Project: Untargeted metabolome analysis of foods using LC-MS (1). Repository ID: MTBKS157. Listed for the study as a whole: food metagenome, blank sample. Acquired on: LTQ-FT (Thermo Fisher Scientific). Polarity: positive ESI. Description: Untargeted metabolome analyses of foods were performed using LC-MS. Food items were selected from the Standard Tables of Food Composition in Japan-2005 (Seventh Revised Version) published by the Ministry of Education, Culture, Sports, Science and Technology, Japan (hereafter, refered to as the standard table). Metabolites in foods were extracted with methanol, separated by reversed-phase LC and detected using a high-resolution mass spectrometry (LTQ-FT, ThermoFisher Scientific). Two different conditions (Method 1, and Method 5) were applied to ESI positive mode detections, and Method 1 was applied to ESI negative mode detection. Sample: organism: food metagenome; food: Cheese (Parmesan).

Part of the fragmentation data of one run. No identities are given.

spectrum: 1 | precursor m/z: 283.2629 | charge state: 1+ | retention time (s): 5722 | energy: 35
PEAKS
[265.203, 999]
[247.209, 205]
[199.129, 107]
[213.163, 93]
[185.132, 82]
[227.135, 57]
[171.061, 53]
[157.048, 37]

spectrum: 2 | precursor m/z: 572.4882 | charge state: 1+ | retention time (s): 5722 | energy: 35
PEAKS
[439.409, 999]
[327.270, 727]
[383.348, 363]
[440.522, 260]
[299.254, 207]
[411.352, 146]
[355.394, 130]
[328.272, 104]
[384.349, 71]
[412.454, 58]
[300.233, 27]

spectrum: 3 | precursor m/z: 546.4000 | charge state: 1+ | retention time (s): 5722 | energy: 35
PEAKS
[529.337, 999]
[403.234, 34]
[335.259, 21]

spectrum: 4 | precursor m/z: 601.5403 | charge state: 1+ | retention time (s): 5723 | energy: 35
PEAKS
[283.199, 999]
[301.058, 581]
[583.512, 329]
[412.446, 266]
[467.508, 216]
[584.148, 197]
[465.116, 190]
[322.391, 170]
[486.463, 135]
[438.395, 127]
[413.464, 124]
[265.325, 122]
[328.150, 111]
[329.326, 100]
[387.702, 97]
[383.412, 93]
[515.518, 90]
[465.907, 72]
[483.483, 68]
[347.389, 62]
[544.609, 55]
[495.392, 44]
[529.413, 44]
[545.542, 44]
[406.681, 40]
[177.016, 40]
[466.668, 40]
[390.969, 40]

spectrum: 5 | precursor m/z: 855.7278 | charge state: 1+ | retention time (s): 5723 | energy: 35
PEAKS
[837.553, 999]
[665.625, 803]
[811.840, 665]
[562.558, 634]
[458.448, 592]
[400.116, 574]
[582.417, 525]
[342.890, 425]
[577.529, 332]
[573.227, 243]
[612.589, 220]
[838.541, 207]

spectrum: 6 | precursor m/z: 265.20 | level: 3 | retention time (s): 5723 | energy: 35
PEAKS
[247.206, 999]
[163.147, 66]
[191.175, 56]
[135.123, 42]
[149.045, 40]
[165.110, 37]
[123.032, 37]
[177.152, 36]
[151.088, 29]
[136.936, 26]

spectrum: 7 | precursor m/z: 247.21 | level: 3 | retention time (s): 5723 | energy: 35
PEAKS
[177.054, 999]
[163.077, 734]
[191.133, 587]
[148.913, 477]
[137.134, 318]
[135.004, 297]
[94.975, 211]
[205.229, 200]
[109.090, 170]
[80.958, 149]
[165.188, 127]
[121.060, 120]
[151.055, 101]
[123.202, 85]
[92.944, 65]
[107.013, 64]
[82.945, 56]
[203.764, 41]
[219.372, 38]
[125.116, 31]

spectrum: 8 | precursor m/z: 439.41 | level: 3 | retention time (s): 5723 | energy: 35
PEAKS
[155.008, 999]
[211.107, 661]
[238.926, 244]
[182.907, 193]
[127.108, 128]
[193.053, 105]
[137.162, 76]
[221.358, 55]
[164.924, 38]
[269.313, 29]
[201.257, 26]

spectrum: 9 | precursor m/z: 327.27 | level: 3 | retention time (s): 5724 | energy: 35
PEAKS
[154.950, 999]
[98.916, 278]
[95.103, 249]
[126.944, 77]
[136.933, 61]
[183.155, 31]

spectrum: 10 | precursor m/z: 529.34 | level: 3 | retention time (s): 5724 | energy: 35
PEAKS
[403.269, 999]
[335.091, 521]
[291.320, 472]
[315.110, 149]
[247.284, 145]
[485.427, 143]
[209.139, 100]
[441.260, 92]
[176.996, 86]
[359.174, 77]
[317.224, 75]
[165.077, 58]
[191.032, 51]
[297.126, 47]
[265.124, 41]
[235.012, 40]
[211.050, 38]
[220.975, 35]
[253.085, 31]
[299.159, 27]
[273.342, 26]
[279.019, 24]
[296.474, 20]

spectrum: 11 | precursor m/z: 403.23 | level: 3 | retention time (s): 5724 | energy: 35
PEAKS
[209.024, 999]
[297.322, 603]
[359.449, 322]
[267.080, 311]
[315.297, 227]
[165.158, 134]
[252.973, 92]
[147.120, 60]
[163.371, 48]

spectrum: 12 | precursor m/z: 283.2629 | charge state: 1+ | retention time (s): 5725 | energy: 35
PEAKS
[265.190, 999]
[247.293, 226]
[199.133, 125]
[213.148, 88]
[185.113, 85]
[171.083, 71]
[227.186, 67]
[157.044, 37]
[143.072, 26]
[167.187, 20]
